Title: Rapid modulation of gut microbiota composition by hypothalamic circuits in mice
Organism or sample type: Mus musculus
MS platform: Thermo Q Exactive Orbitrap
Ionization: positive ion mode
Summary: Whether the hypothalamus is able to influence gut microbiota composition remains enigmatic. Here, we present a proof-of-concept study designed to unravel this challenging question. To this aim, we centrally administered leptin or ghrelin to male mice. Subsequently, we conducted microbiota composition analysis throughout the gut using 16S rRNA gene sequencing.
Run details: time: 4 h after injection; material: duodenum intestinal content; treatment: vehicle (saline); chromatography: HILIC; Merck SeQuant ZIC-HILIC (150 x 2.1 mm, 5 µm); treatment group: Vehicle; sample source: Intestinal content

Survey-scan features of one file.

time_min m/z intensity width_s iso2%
3.48 79.0291 4.4e5 107 -
3.48 716.5212 4.1e5 23 -
3.48 356.3517 3.6e5 59 -
3.48 486.2328 3.4e5 13 -
3.48 134.0269 3.0e5 20 -
3.48 104.0528 2.6e5 16 -
3.48 397.2440 2.0e5 16 -
3.48 113.0709 1.3e5 33 -
3.48 394.3675 9.8e4 13 -
3.48 141.1135 7.7e4 33 -
3.48 317.1887 5.6e4 16 -
3.54 242.2838 1.5e6 16 -
3.54 228.2683 8.0e5 23 -
3.54 320.2943 7.7e5 16 -
3.54 240.1591 5.2e5 16 -
3.54 180.1381 4.5e5 16 -
3.54 364.3204 2.1e5 23 -
3.54 148.0600 1.8e5 20 -
3.54 354.3362 1.4e5 39 -
3.54 294.2059 8.3e4 23 -
3.54 224.1071 4.5e4 42 -
3.59 340.3205 7.5e5 16 -
3.59 83.0581 4.9e5 20 -
3.59 328.2477 2.2e5 13 -
3.59 257.1492 1.1e5 20 -
3.59 126.0661 1.0e5 26 -
3.59 256.2631 9.0e4 20 -
3.59 475.2393 7.1e4 26 -
3.59 70.0652 6.8e4 46 -
3.59 162.1275 4.4e4 20 -
3.59 169.0971 3.3e4 52 -
3.65 353.0831 1.6e6 13 7
3.65 690.5060 1.2e6 33 10
3.65 343.1970 8.1e5 13 -
3.65 718.5373 7.2e5 36 14
3.65 148.0363 7.0e5 20 -
3.65 84.0574 6.2e5 26 -
3.65 371.2283 5.8e5 17 -
3.65 314.3049 5.3e5 13 -
3.65 140.0705 5.3e5 13 -
